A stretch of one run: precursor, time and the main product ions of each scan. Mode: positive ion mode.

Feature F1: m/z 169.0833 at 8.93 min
169.082 999
151.088 57
151.024 73
144.826 48
143.040 118
141.091 67
141.056 70
128.131 70
127.066 38
126.082 70
124.046 67
123.068 83
98.052 83
97.069 70

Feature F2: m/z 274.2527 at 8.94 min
274.251 999
259.157 49
259.128 120
256.237 216
256.105 55
234.121 63
234.096 38
230.227 44
230.105 44
223.023 49
203.061 49
182.078 63
171.137 68
164.101 74
159.173 63
155.044 85
132.030 90
125.035 77
106.081 88
103.045 63
96.073 85
88.064 77

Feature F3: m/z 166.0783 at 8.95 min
166.081 873
150.045 118
149.084 65
148.078 85
147.080 146
139.107 154
139.078 162
137.096 81
135.080 93
130.053 69
126.066 118
125.071 134
124.076 601
123.080 93
121.068 110
120.070 999
105.047 150
103.053 195
97.030 97
95.053 231
92.974 118

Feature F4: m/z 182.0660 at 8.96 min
182.067 999
165.089 64
165.058 109
164.054 373
155.107 219
154.133 106
153.126 204
153.108 83
152.073 75
148.952 121
147.081 68
140.061 143
138.062 87
136.101 98
136.062 53
135.076 72
133.063 109
121.066 64
111.081 147
108.062 87
99.053 132
98.085 98
91.047 94
85.031 113

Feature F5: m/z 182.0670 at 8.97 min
182.067 999
180.097 36
165.039 34
164.059 204
164.007 19
156.052 36
155.105 20
154.124 33
153.125 210
153.087 57
147.077 34
147.061 50
141.147 17
141.055 42
140.128 59
140.061 48
139.071 50
138.068 68
137.049 25
136.068 31
135.083 37
126.059 30
123.082 25
123.046 42
122.065 47
116.998 40
111.084 34
110.060 37
97.063 33

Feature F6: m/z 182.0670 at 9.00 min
182.066 999
165.104 30
164.059 292
163.928 19
163.111 23
163.043 38
155.106 19
154.122 22
153.125 84
140.059 31
138.053 31
136.067 37
135.081 30
133.070 30
127.096 32
126.958 37
113.068 28
111.087 34
107.960 32
94.058 39
84.037 24

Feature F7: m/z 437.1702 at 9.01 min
367.147 39
268.054 31
267.096 33
267.056 65
235.088 31
207.097 111
204.086 111
203.088 999
150.079 30
137.068 31
136.066 142
118.058 30

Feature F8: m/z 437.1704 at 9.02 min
267.063 63
235.087 54
207.095 135
204.093 94
203.088 999
136.064 154

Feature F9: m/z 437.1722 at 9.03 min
267.061 46
235.087 55
207.098 127
204.090 110
203.087 999
136.067 200

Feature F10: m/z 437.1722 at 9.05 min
267.060 36
235.090 56
207.097 176
204.091 100
203.088 999
136.064 196

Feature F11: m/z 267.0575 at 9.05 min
267.060 999
248.087 91
227.239 65
227.073 100
203.068 148
202.223 74
196.130 96
195.119 117
194.053 82
193.095 78
188.110 152
165.081 74
162.044 148
158.177 109
143.966 104
136.066 100
134.026 65
101.085 61
87.048 117
86.088 100

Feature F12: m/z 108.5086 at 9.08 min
108.508 999
93.047 861

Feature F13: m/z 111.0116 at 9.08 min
109.009 54
107.003 99
106.006 999
97.998 133
97.002 461
88.996 178
87.997 430

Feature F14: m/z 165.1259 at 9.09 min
165.129 999
151.073 23
149.096 31
149.080 40
147.082 61
146.062 40
139.114 52
133.056 42
132.062 49
125.064 93
124.075 115
123.082 89
120.072 355
109.054 39
103.047 70
95.048 87
84.033 31

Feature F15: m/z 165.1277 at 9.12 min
165.126 999
148.058 64
147.066 48
139.109 44
136.086 51
136.060 62
135.080 62
134.074 67
125.066 145
124.078 67
123.083 53
122.075 32
121.078 41
120.073 437
108.042 71
103.045 48
95.051 214
94.057 39
83.053 124

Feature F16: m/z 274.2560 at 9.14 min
274.254 999
260.130 36
259.110 26
257.258 47
256.236 36
231.129 83
227.157 42
226.154 51
219.192 67
216.102 69
203.070 113
186.116 93
176.112 42
175.073 45
169.102 42
150.086 44
128.006 42
124.080 38
92.054 61
91.049 44
88.068 81
82.939 42

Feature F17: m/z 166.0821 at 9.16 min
152.090 128
150.115 83
150.091 90
149.094 102
149.054 83
147.082 287
139.110 94
136.089 45
125.062 72
124.078 599
123.061 45
122.076 158
122.057 60
121.075 170
120.072 999
96.053 49
95.053 287
93.066 132

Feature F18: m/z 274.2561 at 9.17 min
274.259 999
259.123 120
259.095 43
255.233 61
243.094 48
201.094 43
175.062 40
169.077 69
148.075 56
142.056 69
131.041 53
126.037 77
120.072 165
106.078 160
88.070 53

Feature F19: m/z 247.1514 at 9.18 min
206.130 48
197.075 87
182.148 113
177.052 118
174.098 105
124.079 999
123.110 79
120.075 92
117.947 92
81.066 135

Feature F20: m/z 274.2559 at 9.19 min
274.256 999
260.126 38
259.103 52
256.245 103
256.075 43
251.117 29
248.088 31
237.210 54
230.076 61
210.059 43
201.115 34
178.040 36
163.043 47
161.119 29
106.081 40
103.047 58

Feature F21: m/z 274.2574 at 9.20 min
274.256 999
259.126 185
257.131 59
232.086 62
203.089 37
175.080 105
166.049 49
120.077 96
106.080 62
88.068 43
84.076 173

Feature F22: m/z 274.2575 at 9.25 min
274.256 999
263.112 36
259.132 242
256.249 48
256.069 28
248.020 41
245.095 25
228.086 42
225.154 37
214.107 31
214.084 36
209.048 33
202.085 28
202.062 25
198.977 26
175.076 83
174.023 37
155.060 41
152.044 31
147.084 37
147.034 33
120.073 58
113.028 47
97.017 30
92.052 31
91.046 70
88.068 47
86.087 36

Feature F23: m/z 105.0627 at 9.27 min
105.063 999
103.053 85
80.051 55
79.048 140

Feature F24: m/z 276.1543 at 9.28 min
276.158 981
274.262 999
271.035 69
259.129 970
256.252 73
247.081 58
234.063 91
230.237 66
219.036 51
218.065 124
217.108 102
203.070 58
191.064 66
189.092 62
187.092 77
186.115 208
175.075 510
174.111 77
147.089 131
146.051 77
130.058 62
120.070 142
113.070 62
111.079 84
106.965 91
106.082 77
91.050 270
88.071 244
84.068 200

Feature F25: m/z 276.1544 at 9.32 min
276.156 999
274.260 908
261.926 30
260.129 127
259.128 568
231.144 64
230.238 77
230.080 52
219.107 58
219.046 36
214.107 46
213.120 50
203.074 89
179.046 38
175.078 103
168.080 46
156.061 48
148.068 36
146.052 54
145.083 40
143.087 58
130.054 42
129.091 72
121.072 58
120.073 173
119.041 46
113.028 93
91.050 179
88.068 64
86.090 60
84.076 250

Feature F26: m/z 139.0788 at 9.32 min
139.078 999
121.070 123
120.038 56
112.069 69
110.060 69
109.068 45
108.061 47
102.947 56
96.932 47
96.060 60
96.037 56
93.064 47
81.025 54
79.014 39

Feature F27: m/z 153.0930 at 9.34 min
153.094 999
137.066 49
135.058 71
124.079 84
123.081 123
81.032 71

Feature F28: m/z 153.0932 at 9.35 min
153.094 999
135.083 517
135.045 42
134.054 136
124.090 74
124.068 91
123.079 58
120.090 103
119.053 58
107.043 58
94.059 71

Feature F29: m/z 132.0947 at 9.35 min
132.093 86
121.957 146
110.986 142
109.018 155
107.003 125
100.008 125
93.993 112
90.043 168
88.993 56
87.040 138
86.091 999

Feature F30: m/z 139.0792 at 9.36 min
139.080 999
121.069 156
115.946 51
111.856 41
110.055 39
108.061 39
97.056 51
96.063 41
81.040 44

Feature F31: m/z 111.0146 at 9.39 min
106.009 793
98.002 177
97.004 999
96.004 114
88.999 254
88.001 243

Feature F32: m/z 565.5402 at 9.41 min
565.544 879
547.524 41
328.326 145
327.324 533
311.299 156
310.295 866
309.313 268
300.293 112
299.293 514
283.266 228
282.266 999
281.282 218
186.033 33
181.032 33
83.079 35

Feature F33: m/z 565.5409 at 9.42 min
565.541 959
547.525 33
328.325 103
327.323 425
311.300 126
310.296 999
309.312 278
300.292 88
299.291 546
283.270 143
282.266 772
281.281 218

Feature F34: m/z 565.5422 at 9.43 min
565.540 850
547.526 34
328.327 92
327.324 608
311.303 211
310.298 999
309.313 212
300.294 99
299.291 516
283.270 283
282.266 980
281.282 257

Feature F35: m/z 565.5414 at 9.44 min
565.542 996
547.533 31
328.325 193
327.322 598
312.306 34
311.302 183
310.296 833
309.313 218
301.294 38
300.295 97
299.292 491
283.271 153
282.266 999
281.282 226

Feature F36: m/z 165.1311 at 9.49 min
165.131 999
149.076 40
147.082 27
146.078 34
139.114 115
138.841 30
137.066 34
131.042 34
124.083 188
122.078 91
121.907 22
121.077 40
121.061 37
120.075 571
120.041 43
119.968 43
117.956 50
107.054 32
106.901 45
95.054 199

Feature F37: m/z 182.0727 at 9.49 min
182.073 999
164.060 439
156.116 92
155.106 64
154.131 99
153.133 397
152.083 103
147.097 78
140.066 237
137.069 60
135.045 78
134.052 96
125.064 103
118.963 96
115.964 96
110.063 92
100.069 78
89.035 71
86.088 120

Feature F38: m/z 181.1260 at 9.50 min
181.126 999
172.072 120
165.973 94
164.065 136
163.081 131
153.132 549
150.105 194
147.059 146
146.049 99
140.078 146
140.064 115
111.089 162

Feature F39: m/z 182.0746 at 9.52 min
182.074 999
165.101 81
165.086 70
164.068 210
163.058 70
156.111 103
153.131 243
140.898 85
140.072 114
137.099 111
136.112 92
100.059 52

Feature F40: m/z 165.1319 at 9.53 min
165.132 999
149.073 26
149.049 46
137.097 28
132.061 26
131.053 25
125.076 32
125.058 22
124.080 156
124.062 20
123.052 21
121.076 37
120.076 458
112.108 33
95.067 29
95.058 20

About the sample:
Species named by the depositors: Escherichia coli
MS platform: maXis 4G
Preparation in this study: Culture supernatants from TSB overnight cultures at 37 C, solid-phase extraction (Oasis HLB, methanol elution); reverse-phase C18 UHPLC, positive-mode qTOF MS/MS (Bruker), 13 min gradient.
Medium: tryptic soy broth
Extract: solid-phase extraction, methanol eluate
Material: culture supernatant
Study: AMG Bloom Attack
Repository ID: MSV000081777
